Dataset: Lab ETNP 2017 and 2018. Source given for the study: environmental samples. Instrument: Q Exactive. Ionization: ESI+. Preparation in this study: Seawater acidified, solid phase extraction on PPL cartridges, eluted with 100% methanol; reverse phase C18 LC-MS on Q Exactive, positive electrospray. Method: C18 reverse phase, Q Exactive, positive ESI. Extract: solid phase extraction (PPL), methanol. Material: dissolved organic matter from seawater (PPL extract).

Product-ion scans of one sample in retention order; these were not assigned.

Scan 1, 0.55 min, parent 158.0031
mz,intensity
78.997,12
97.008,43
106.992,56
111.968,3
120.023,1
125.002,100
129.979,1
130.008,2
148.018,2
158.003,2

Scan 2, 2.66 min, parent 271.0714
mz,intensity
83.049,1
105.070,1
123.081,1
124.076,1
151.076,1
163.076,1
165.055,1
165.091,1
179.070,1
189.091,1
208.097,1
211.109,1
224.984,2
225.125,1
226.108,1
235.096,1
239.105,1
253.059,2
253.122,2
253.157,1
254.102,2
271.071,100

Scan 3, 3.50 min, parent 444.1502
mz,intensity
95.060,30
189.091,30
213.091,30
215.106,29
217.086,30
243.101,38
257.081,36
271.096,30
285.076,31
301.107,32
303.086,40
303.122,28
313.107,33
317.102,32
327.122,36
331.081,36
331.118,40
335.112,40
345.101,44
345.133,54
349.089,41
349.132,30
359.114,29
363.107,80
363.145,52
367.099,30
373.129,53
377.082,28
377.128,28
381.115,60
391.094,62
391.143,100
395.091,30
409.104,89
409.151,75
427.114,66

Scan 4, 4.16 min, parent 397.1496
mz,intensity
101.060,36
111.044,42
125.060,37
159.081,34
167.071,34
173.096,35
185.096,42
189.091,33
195.065,38
203.107,34
213.092,48
215.107,36
227.107,40
231.101,39
241.088,36
245.116,36
255.103,50
259.095,46
273.113,49
283.097,33
287.093,46
291.131,46
301.108,60
305.109,42
315.124,40
319.122,67
333.136,50
337.138,38
347.120,61
351.150,47
361.130,57
362.127,41
365.133,85
379.145,100
380.133,63
397.152,88

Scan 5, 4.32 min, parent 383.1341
mz,intensity
173.096,50
185.096,49
189.091,53
199.112,51
201.090,47
203.070,39
203.107,51
213.091,50
215.107,61
217.085,47
227.107,49
231.101,51
241.122,37
245.079,50
245.116,42
259.095,59
273.113,62
277.109,46
287.092,54
287.128,45
301.144,43
305.104,80
319.121,61
323.118,47
333.102,58
337.130,45
347.112,55
347.147,45
348.148,48
351.114,69
351.159,56
365.124,87
365.173,56
366.113,44
366.161,72
383.137,100

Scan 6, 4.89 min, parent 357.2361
mz,intensity
89.060,100
112.112,92
119.086,31
133.086,62
147.080,33
151.075,31
159.081,40
163.075,40
173.096,47
175.075,37
177.091,47
187.075,31
191.070,39
191.107,33
201.091,55
205.086,53
215.107,43
219.066,37
219.101,51
229.086,40
233.081,47
233.117,51
243.101,36
247.095,42
261.076,34
261.112,63
275.128,33
279.087,36
279.122,57
289.107,42
293.138,42
307.118,43
308.114,31
321.133,38
322.135,56
340.144,44

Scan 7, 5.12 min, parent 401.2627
mz,intensity
89.060,100
95.049,35
133.086,62
145.101,28
159.081,32
173.096,33
175.075,32
177.112,30
189.091,41
193.086,28
201.091,32
203.070,32
203.107,36
213.091,29
217.086,38
227.106,34
231.101,39
245.081,42
245.117,36
259.097,35
259.132,31
263.089,33
273.112,30
277.107,33
287.128,31
305.102,49
305.138,37
306.140,31
323.111,29
337.127,28
338.129,29
348.152,35
366.125,48
366.162,58
384.136,32
384.180,37

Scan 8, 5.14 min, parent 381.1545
mz,intensity
157.102,40
159.081,29
171.118,28
173.097,35
185.096,31
187.112,35
189.091,35
197.096,33
199.112,33
201.091,41
211.113,30
213.091,27
215.107,56
225.092,32
229.085,35
229.121,44
239.107,36
243.101,51
257.117,65
261.114,29
271.098,41
271.133,36
275.128,38
285.112,57
289.110,36
289.144,32
303.124,65
317.139,55
321.137,34
331.123,45
335.150,34
345.134,37
349.138,91
363.145,69
364.139,29
381.160,100

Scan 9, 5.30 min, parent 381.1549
mz,intensity
143.086,42
157.101,49
159.080,47
169.101,42
171.117,51
173.096,55
185.096,47
187.076,45
187.112,53
197.096,50
199.112,48
201.091,62
211.112,46
215.107,75
225.092,45
229.086,54
229.122,69
239.107,43
243.102,71
257.117,81
261.111,58
271.097,51
271.133,48
275.128,70
285.112,82
299.128,42
303.123,100
317.138,58
321.136,50
331.119,63
335.150,51
345.133,53
345.171,44
349.138,93
363.146,83
381.159,90

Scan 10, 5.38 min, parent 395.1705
mz,intensity
157.101,48
173.096,49
182.081,43
187.112,44
199.112,40
201.091,48
211.112,49
213.091,46
215.107,62
225.092,42
227.107,40
229.123,62
239.107,51
243.101,60
253.122,47
257.117,70
271.097,58
271.133,69
285.113,60
285.149,41
289.111,43
289.142,47
299.128,78
303.124,45
313.144,45
317.102,41
317.140,83
327.122,43
331.155,59
335.148,45
345.136,61
359.150,57
363.153,75
377.164,100
378.159,51
395.175,97

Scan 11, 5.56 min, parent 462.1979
mz,intensity
153.055,44
155.070,45
167.070,53
173.096,41
181.086,42
205.085,42
217.086,42
219.101,58
229.087,46
233.080,41
247.096,55
257.080,52
261.112,55
271.096,52
275.091,66
275.127,41
289.107,82
299.090,48
303.090,45
307.117,68
317.102,76
321.096,41
321.133,51
331.118,61
335.112,82
349.129,88
353.123,53
363.106,49
367.139,100
377.121,85
381.158,57
395.133,95
409.144,63
413.143,50
427.161,76
447.345,41

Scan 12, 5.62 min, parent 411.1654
mz,intensity
157.102,47
173.096,41
185.096,48
189.091,43
199.112,57
201.091,41
203.107,42
213.092,55
215.107,51
227.107,66
231.102,53
241.087,46
241.123,51
245.117,55
255.102,74
255.138,41
259.096,45
259.133,49
269.117,59
273.112,72
287.128,77
297.112,44
301.107,81
301.143,46
315.123,100
319.119,51
333.134,79
343.118,50
347.153,48
361.129,57
375.142,46
376.142,51
379.142,45
393.153,64
394.153,51
411.170,56

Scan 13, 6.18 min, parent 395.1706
mz,intensity
86.097,33
101.060,58
118.086,70
157.101,30
173.096,26
199.112,23
201.091,31
211.113,29
213.127,24
215.107,43
225.092,24
225.127,24
229.122,40
239.107,32
243.102,38
243.138,30
250.084,65
257.117,53
271.097,28
271.133,47
275.128,31
285.112,42
285.148,28
289.108,23
289.143,30
299.128,51
303.123,34
313.143,25
317.139,58
331.154,32
335.152,24
345.134,39
359.149,29
363.147,43
377.160,43
395.173,100

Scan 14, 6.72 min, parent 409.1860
mz,intensity
135.080,45
157.101,46
159.081,45
171.117,42
173.096,54
183.117,42
187.111,46
197.096,41
201.091,48
201.127,41
211.112,54
215.106,49
225.127,44
229.122,63
239.107,59
243.101,51
243.138,58
253.123,66
257.117,68
267.138,45
271.096,51
271.133,77
285.112,55
285.148,73
299.128,79
303.123,41
313.143,72
317.139,57
331.117,52
331.154,100
341.139,54
345.170,48
359.149,75
377.164,60
391.178,61
409.189,59

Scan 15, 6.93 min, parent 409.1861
mz,intensity
105.070,43
119.085,43
157.101,53
171.117,45
173.096,42
183.117,44
185.095,43
187.112,42
201.091,52
211.112,62
215.107,51
225.092,43
225.128,56
229.122,58
231.101,45
239.107,54
243.102,54
243.138,58
253.123,71
257.117,67
271.097,54
271.133,96
285.112,57
285.148,66
289.143,44
299.127,72
303.122,42
303.159,52
313.143,86
317.138,68
331.154,100
341.139,44
345.171,53
359.149,87
377.162,58
391.175,68

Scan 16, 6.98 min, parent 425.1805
mz,intensity
95.049,43
119.086,44
135.081,43
157.101,44
159.080,43
161.096,45
173.096,50
185.096,43
199.112,56
203.106,52
213.092,51
217.086,45
217.122,42
227.107,92
229.122,45
231.101,65
241.122,72
245.117,56
255.102,67
255.139,47
259.133,59
269.117,82
273.112,62
283.133,48
287.128,87
297.112,60
301.106,44
301.143,67
305.138,45
315.122,96
315.159,46
329.138,76
333.134,67
347.149,100
375.142,69
393.155,51

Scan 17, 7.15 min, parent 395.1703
mz,intensity
105.070,45
157.101,48
171.117,51
173.096,57
183.117,45
185.096,45
187.112,59
197.096,64
199.112,44
201.091,49
211.112,63
213.128,46
215.107,69
229.122,63
239.107,62
243.101,77
243.139,52
257.117,99
257.153,48
271.097,44
271.133,71
275.128,75
285.112,93
285.148,64
289.143,61
299.127,67
299.164,52
303.122,65
317.138,100
317.175,51
335.149,48
345.133,63
345.170,44
363.141,67
377.156,58
395.168,94

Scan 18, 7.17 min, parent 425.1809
mz,intensity
109.065,54
135.080,44
157.101,58
163.075,50
167.070,45
173.096,56
185.096,47
187.112,45
189.091,47
199.112,49
201.091,53
203.107,45
213.092,67
215.107,45
227.107,91
229.122,61
231.102,53
241.123,65
245.117,66
255.102,77
255.138,55
269.117,90
273.112,65
283.132,60
287.128,94
297.112,55
301.143,65
305.138,47
315.122,100
315.159,51
329.138,69
333.133,66
347.149,83
375.141,50
390.158,50
393.152,51

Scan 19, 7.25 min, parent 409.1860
mz,intensity
109.065,43
157.101,44
159.081,39
171.080,39
173.096,45
183.116,45
187.111,48
189.091,38
197.097,42
199.112,44
203.107,40
211.112,50
215.107,54
225.128,48
229.122,63
239.107,50
243.101,49
243.138,57
253.122,62
257.116,61
271.097,45
271.133,100
281.117,42
285.112,54
285.148,73
289.143,58
299.128,79
303.158,48
313.143,76
317.138,61
331.154,89
341.138,39
349.165,48
359.149,71
377.160,54
391.175,56

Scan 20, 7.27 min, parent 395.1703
mz,intensity
111.044,59
119.085,41
123.081,36
173.096,46
187.112,41
197.096,38
211.113,43
215.107,61
217.107,63
218.110,100
225.092,38
229.122,62
239.107,46
243.101,54
243.138,56
257.118,82
257.153,37
271.097,36
271.133,64
275.128,50
285.112,75
285.147,36
289.143,44
299.127,49
299.164,48
303.123,69
303.159,40
317.138,84
317.175,35
335.149,40
345.133,57
345.170,48
363.143,55
377.155,41
377.201,39
395.167,98

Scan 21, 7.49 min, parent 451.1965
mz,intensity
93.070,56
97.065,52
107.086,54
109.065,75
119.086,61
135.080,62
155.070,54
161.097,56
173.095,67
175.076,55
177.090,52
185.097,55
211.112,62
239.108,75
253.122,70
257.117,64
267.140,70
271.133,54
281.117,96
281.153,58
285.113,56
285.148,54
295.132,92
299.127,76
299.164,54
309.148,66
313.143,92
323.127,55
327.159,73
331.154,57
341.138,92
355.154,100
359.152,54
373.165,90
401.154,55
419.171,62

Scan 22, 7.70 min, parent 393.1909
mz,intensity
157.101,51
159.081,46
171.117,52
173.096,43
185.096,48
187.112,54
199.112,54
213.127,48
227.107,62
227.143,48
229.122,44
241.122,74
245.117,45
255.099,47
255.138,82
259.133,43
269.117,46
269.153,73
273.148,69
283.132,67
287.160,45
297.148,69
301.107,44
301.143,71
315.122,47
315.158,100
319.154,44
325.142,44
329.174,44
333.170,56
343.154,78
361.122,48
361.169,70
375.182,79
375.291,73
393.195,89

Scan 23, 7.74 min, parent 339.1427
mz,intensity
107.085,5
119.086,5
133.101,5
145.101,5
159.080,7
159.117,7
173.096,9
175.112,5
177.091,5
187.075,7
187.112,7
191.106,7
201.091,10
201.127,7
205.086,7
205.122,5
215.143,5
219.102,10
229.086,7
229.122,8
233.117,8
233.153,5
243.138,6
247.096,10
247.133,8
249.146,5
261.112,7
261.148,11
275.124,5
279.122,9
289.143,7
307.117,7
307.154,7
321.131,5
321.170,8
339.141,100

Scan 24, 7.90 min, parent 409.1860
mz,intensity
107.086,40
119.086,40
157.101,40
159.080,43
171.117,42
173.096,55
183.116,44
187.112,41
197.097,40
197.133,40
211.112,54
215.107,50
225.128,49
229.122,64
239.108,55
243.101,47
243.138,55
253.122,61
257.117,74
257.155,39
271.133,80
281.117,46
285.112,52
285.148,62
289.143,41
299.127,79
299.164,42
303.159,45
313.143,63
317.138,76
331.154,88
349.165,49
359.148,66
377.158,62
391.171,50
409.189,100

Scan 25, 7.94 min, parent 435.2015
mz,intensity
105.070,61
107.085,53
109.065,68
135.080,54
157.101,62
159.080,72
171.117,54
173.096,70
183.117,56
199.112,56
213.127,64
223.113,71
225.127,64
227.108,59
237.129,77
241.124,62
251.144,53
255.138,91
265.122,54
269.117,68
269.154,58
279.137,63
283.132,66
297.148,97
301.144,54
311.164,96
315.122,52
315.158,57
325.143,84
329.175,54
339.159,82
343.154,77
357.170,99
375.183,53
403.177,100
417.187,58

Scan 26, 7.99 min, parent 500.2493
mz,intensity
83.049,39
109.065,47
135.081,42
159.081,37
167.071,55
173.096,38
181.086,41
201.092,36
253.125,40
271.133,53
285.148,44
295.132,43
299.127,48
313.106,46
313.143,79
317.138,38
327.122,48
327.159,55
331.154,47
341.138,68
345.132,54
345.170,45
355.154,67
359.149,48
373.167,63
377.160,38
387.182,54
391.178,53
401.161,68
405.152,41
405.196,72
419.167,54
433.189,100
447.341,37
451.206,71
465.218,48

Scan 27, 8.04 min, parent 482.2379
mz,intensity
149.096,36
159.080,40
173.096,41
177.091,38
189.091,47
225.128,39
241.123,41
253.122,44
257.117,35
267.137,52
281.153,43
295.133,44
299.128,45
309.148,65
313.143,61
323.164,39
327.122,47
327.159,56
337.143,47
341.138,40
341.175,61
345.170,49
355.154,82
369.169,74
373.166,59
387.141,36
387.182,96
397.159,48
401.159,36
405.194,49
415.176,100
419.208,37
433.141,40
433.193,98
447.199,86
465.215,59

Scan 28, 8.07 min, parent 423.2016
mz,intensity
107.085,43
119.086,53
135.080,54
157.101,45
159.080,49
161.096,43
173.096,53
187.111,43
199.111,55
201.091,53
211.113,55
225.128,66
227.107,47
229.122,59
239.108,49
239.143,43
243.100,52
243.138,58
253.123,59
257.117,50
257.154,48
267.138,53
271.133,58
285.112,50
285.148,76
295.133,48
299.164,54
313.143,92
327.159,74
331.154,88
341.138,46
345.169,100
373.165,70
391.178,80
405.191,57
423.205,71

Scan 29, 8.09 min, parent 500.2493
mz,intensity
109.065,44
161.096,45
173.095,43
189.091,58
201.091,41
215.107,43
253.124,57
267.101,45
267.138,41
271.133,53
281.116,60
285.112,59
285.148,68
295.132,48
299.127,44
313.106,42
313.143,64
317.138,45
323.127,48
327.122,63
327.159,59
341.138,71
345.169,67
355.154,60
359.148,44
373.122,44
373.164,83
387.183,68
391.179,70
401.158,56
405.196,70
415.174,66
419.168,46
433.188,100
451.202,55
465.216,57

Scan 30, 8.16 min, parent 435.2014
mz,intensity
81.070,46
95.049,50
95.086,51
107.085,57
109.065,49
119.085,71
133.101,46
135.081,55
145.101,57
157.101,48
159.080,60
189.091,51
199.112,47
203.106,47
209.133,52
211.112,51
223.112,55
237.128,57
241.122,63
255.137,51
265.122,57
269.117,55
269.152,61
279.138,71
283.132,73
283.169,54
297.148,81
311.164,68
315.159,64
325.143,87
339.159,63
343.154,68
357.170,100
385.161,54
403.179,58
417.189,85

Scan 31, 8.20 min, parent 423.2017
mz,intensity
107.086,53
109.065,49
119.085,53
133.101,45
159.081,44
161.096,50
169.101,47
171.117,52
173.096,43
183.116,51
197.096,48
197.133,54
199.112,48
201.092,44
211.112,74
215.107,49
225.128,69
239.107,49
243.138,65
253.122,76
257.116,43
257.155,46
267.138,72
271.132,73
285.148,91
295.133,55
299.127,68
299.164,46
313.143,100
317.175,43
327.159,59
331.154,77
345.169,79
373.164,68
391.177,66
405.191,54

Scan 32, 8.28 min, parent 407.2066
mz,intensity
105.070,58
107.085,56
109.065,56
119.086,69
123.080,56
135.080,57
157.101,72
163.075,61
171.117,62
199.112,79
211.112,57
227.107,93
229.122,63
241.123,88
255.101,67
255.139,74
269.119,81
269.153,99
283.133,76
283.169,75
287.128,69
287.164,61
297.112,59
297.148,87
301.143,64
311.163,78
315.122,75
315.159,69
329.137,69
329.175,100
347.148,64
347.184,65
357.170,79
375.138,75
375.186,85
389.195,78

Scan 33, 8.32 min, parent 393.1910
mz,intensity
145.101,34
157.101,40
161.096,36
171.117,42
173.096,39
185.097,39
185.132,32
187.112,34
195.117,36
199.112,38
211.113,36
213.091,34
213.127,42
215.107,36
217.122,32
227.107,43
227.143,36
237.128,38
241.122,65
255.101,31
255.138,60
259.133,41
269.117,44
269.152,41
273.148,48
283.132,59
287.128,35
287.163,41
297.148,41
301.143,73
315.158,91
333.170,55
343.154,72
361.165,63
375.179,44
393.195,100

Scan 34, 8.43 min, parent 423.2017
mz,intensity
95.049,42
95.086,44
107.085,44
109.065,48
119.086,60
135.080,49
143.085,44
157.101,42
163.075,45
171.117,42
173.096,53
177.091,46
189.091,41
197.133,44
199.112,42
201.091,50
211.112,62
215.107,55
225.127,60
239.107,48
239.143,42
243.101,43
243.138,53
253.123,70
257.117,43
267.138,58
271.133,62
285.149,84
299.128,56
313.143,78
327.159,51
331.155,64
345.170,100
359.149,41
373.162,60
391.175,66

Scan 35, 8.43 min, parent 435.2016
mz,intensity
105.070,14
107.086,16
109.065,15
119.085,17
123.081,15
133.101,13
145.101,15
157.101,17
159.081,14
161.096,13
171.116,14
183.117,14
187.111,15
199.112,17
209.132,13
223.114,15
227.108,15
237.128,14
241.122,15
255.139,18
265.123,17
269.153,17
279.138,17
283.132,18
297.148,25
311.164,15
315.159,14
325.143,21
339.160,15
343.154,18
357.169,21
375.181,15
385.161,17
403.173,22
417.185,14
435.206,100

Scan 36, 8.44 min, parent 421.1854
mz,intensity
93.070,19
119.086,19
135.080,18
145.101,21
171.117,24
173.096,21
187.112,19
195.116,20
199.111,21
209.133,21
227.107,22
241.123,26
251.106,18
255.137,19
269.117,24
269.153,26
283.133,28
283.169,23
297.149,26
297.185,18
301.143,23
311.127,30
311.164,19
315.159,19
325.142,21
325.180,25
329.138,26
329.175,21
343.155,28
343.190,25
361.164,19
371.188,20
389.160,27
389.197,22
403.217,18
421.181,100

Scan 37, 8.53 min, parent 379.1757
mz,intensity
107.086,33
119.086,34
145.102,36
157.101,43
159.117,39
161.096,35
171.117,42
173.096,32
185.132,35
187.112,33
199.112,49
213.128,45
217.123,38
227.107,59
227.143,42
241.123,66
245.117,40
255.102,33
255.137,43
259.133,57
269.118,47
269.152,43
273.148,43
283.169,36
287.128,57
287.164,41
301.143,64
301.179,55
305.138,37
319.154,58
329.138,38
329.174,53
347.148,56
347.186,36
361.201,43
379.172,100

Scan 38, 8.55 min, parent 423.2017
mz,intensity
95.049,41
107.086,36
109.065,40
119.085,46
135.080,54
151.075,36
157.101,37
173.096,51
183.116,36
189.092,36
197.096,36
197.133,38
211.112,46
215.107,45
225.128,62
229.122,39
243.103,36
243.138,48
253.123,56
257.154,46
267.138,59
271.131,42
281.117,43
285.148,72
295.133,44
299.127,53
303.160,36
313.143,74
327.159,53
331.154,59
345.170,63
359.149,40
373.164,44
391.174,54
405.187,40
423.207,100

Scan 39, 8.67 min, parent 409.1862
mz,intensity
119.086,49
157.102,44
171.117,54
173.097,57
183.116,52
187.112,45
197.133,42
203.106,44
211.112,46
215.107,52
225.127,49
229.123,62
239.108,57
243.102,42
243.138,53
253.124,51
257.117,60
257.154,51
271.133,79
271.167,60
275.128,47
285.112,48
285.148,58
289.144,53
299.128,94
299.164,60
303.159,46
313.179,54
317.139,61
331.154,69
331.191,56
349.165,50
359.149,42
359.186,62
377.154,51
409.182,100

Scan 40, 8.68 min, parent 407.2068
mz,intensity
107.085,51
109.065,60
119.086,60
145.101,51
157.101,54
159.117,48
171.116,54
173.096,53
185.096,57
187.112,47
209.133,50
213.092,49
213.128,65
215.107,48
223.113,55
227.107,64
241.123,55
255.102,61
255.138,81
259.133,49
269.121,59
269.153,94
283.132,52
287.164,57
297.148,97
311.163,72
315.122,57
315.159,95
329.174,100
333.170,48
339.158,49
343.153,49
347.187,51
357.170,76
375.181,59
389.197,70
